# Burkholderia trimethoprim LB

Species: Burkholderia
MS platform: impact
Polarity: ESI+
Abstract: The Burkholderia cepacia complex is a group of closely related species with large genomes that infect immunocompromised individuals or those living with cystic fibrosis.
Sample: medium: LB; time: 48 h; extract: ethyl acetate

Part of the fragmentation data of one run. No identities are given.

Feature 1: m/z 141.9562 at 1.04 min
strong (>30%): 140.0886 128.0497 115.0540 103.0534 91.0541

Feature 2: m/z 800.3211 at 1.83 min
strong (>30%): 280.0967
medium (5-30%): 541.2126 540.7133 540.2124 410.6550 410.1548 345.0764 281.0994
weak (<5%): 283.1056

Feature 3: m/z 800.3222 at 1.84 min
strong (>30%): 280.0965
medium (5-30%): 541.2143 540.7127 540.2117 410.1543 345.0746 281.0998
weak (<5%): 410.6569 363.0857 283.1038

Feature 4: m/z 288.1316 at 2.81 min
strong (>30%): 275.1136 261.0979 257.1028 245.1031 230.1160 123.0665
medium (5-30%): 247.1176 233.1023 232.0957 229.1079 201.1137 187.0976 130.0650 110.0585
weak (<5%): 259.0830 258.1107 202.1207 111.0664 81.0450

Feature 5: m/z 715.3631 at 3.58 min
strong (>30%): 505.2320 331.1173 313.1068 295.0964
medium (5-30%): 523.2434 506.2352 332.1208 314.1100 296.0998 285.1115 267.1014 84.9598
weak (<5%): 249.0893

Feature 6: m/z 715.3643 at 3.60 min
strong (>30%): 505.2331 331.1176 313.1071 295.0957
medium (5-30%): 524.2437 523.2422 506.2367 332.1209 314.1107 296.0983 285.1138 267.1003 249.0901

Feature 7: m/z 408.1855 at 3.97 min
strong (>30%): 198.0517
medium (5-30%): 211.1431 199.0549 197.1273

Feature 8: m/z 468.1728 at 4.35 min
strong (>30%): 468.1762 291.0945
medium (5-30%): 404.1790 306.1410 292.0975 251.1359 249.1201 245.1268 208.0935 148.0367
weak (<5%): 405.1805 355.0930 307.1449 267.1082 240.0303 223.0937 222.1230 212.0341 194.0403 193.0586 138.0525 136.0360

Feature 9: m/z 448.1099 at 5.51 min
strong (>30%): 386.1127
medium (5-30%): 448.1131 387.1161
weak (<5%): 202.1422

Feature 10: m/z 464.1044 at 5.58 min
strong (>30%): 464.1083 402.1082
medium (5-30%): 403.1111
weak (<5%): 400.0916

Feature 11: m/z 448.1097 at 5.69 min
strong (>30%): 448.1131 386.1129
medium (5-30%): 387.1161

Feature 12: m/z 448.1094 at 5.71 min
strong (>30%): 448.1131 386.1130
medium (5-30%): 387.1166

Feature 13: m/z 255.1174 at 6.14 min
strong (>30%): 255.1194
medium (5-30%): 213.0728 182.0955
weak (<5%): 228.1000

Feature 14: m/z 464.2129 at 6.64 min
strong (>30%): 464.2167
medium (5-30%): 407.6752 358.1431 164.0697 136.0751 120.0800 86.0966 72.0806
weak (<5%): 166.0852

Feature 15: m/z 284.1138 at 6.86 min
strong (>30%): 284.1174
medium (5-30%): 222.0788 185.0701 167.0598
weak (<5%): 183.0540

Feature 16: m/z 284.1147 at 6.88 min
strong (>30%): 284.1183
medium (5-30%): 185.0706 167.0600
weak (<5%): 168.0643

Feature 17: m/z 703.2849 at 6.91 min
strong (>30%): 429.2492 316.1652 298.1758 227.1539
medium (5-30%): 430.2513 312.1698 299.1802 275.0483 228.1589 171.0909 158.0843
weak (<5%): 317.1671 144.0434

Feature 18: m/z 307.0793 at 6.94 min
strong (>30%): 144.0441
medium (5-30%): 307.0835 174.0558 145.0473

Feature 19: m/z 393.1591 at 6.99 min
strong (>30%): 393.1619
medium (5-30%): 275.1208 266.1173 144.0445 120.0803 116.0707 70.0655

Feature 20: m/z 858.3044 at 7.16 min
strong (>30%): 511.2546 283.1076 255.1127
medium (5-30%): 512.2571 380.1597 284.1109 256.1162 229.1545 227.1180

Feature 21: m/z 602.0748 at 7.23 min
strong (>30%): 330.0540 273.0327 144.0441
medium (5-30%): 331.0565 284.0475 274.0370 255.0217 187.0171 169.0069 145.0474 141.0108 129.9957
weak (<5%): 229.1541 111.9851

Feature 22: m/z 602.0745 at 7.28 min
strong (>30%): 330.0543 273.0323 144.0442
medium (5-30%): 360.1908 332.0512 331.0563 284.0491 274.0363 255.0220 253.0975 187.0174 169.0066 145.0473 141.0110
weak (<5%): 271.1069 229.1550 129.9952

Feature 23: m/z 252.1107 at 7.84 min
strong (>30%): 252.1130 207.1125
medium (5-30%): 143.0610 94.0293 86.0963

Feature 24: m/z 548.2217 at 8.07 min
strong (>30%): 144.0442
medium (5-30%): 548.2235 403.1610 402.1558 374.1609 320.9344 318.9370 307.0822 289.0717 147.0766 145.0464
weak (<5%): 163.0605

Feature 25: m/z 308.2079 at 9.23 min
strong (>30%): 308.2103 299.7068 299.2053 291.1623 253.2159 235.2052 217.1952 144.0442 127.1122 111.1160 109.1008 97.1015 95.0856 83.0862 81.0705
medium (5-30%): 137.1306

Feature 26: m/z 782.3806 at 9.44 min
strong (>30%): 283.1076
medium (5-30%): 782.3860 666.3295 665.3275 398.2417 372.1693 344.1756 303.1127 284.1110 275.1166 255.1125 229.1549

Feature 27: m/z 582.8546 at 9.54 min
strong (>30%): 582.8568 404.2383 395.7337 395.2322
medium (5-30%): 405.2401 404.7408 396.2355 376.2608

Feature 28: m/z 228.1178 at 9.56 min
strong (>30%): 217.1132 208.1081
medium (5-30%): 192.0910 140.0387

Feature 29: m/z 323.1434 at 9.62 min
strong (>30%): 323.1454
medium (5-30%): 292.0703 176.1426 146.0234

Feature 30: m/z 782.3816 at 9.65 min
strong (>30%): 303.1120 283.1071
medium (5-30%): 782.3857 666.3302 665.3286 400.1648 383.2279 372.1710 345.1788 344.1758 304.1161 284.1104 275.1176 255.1126 229.1544 70.0655
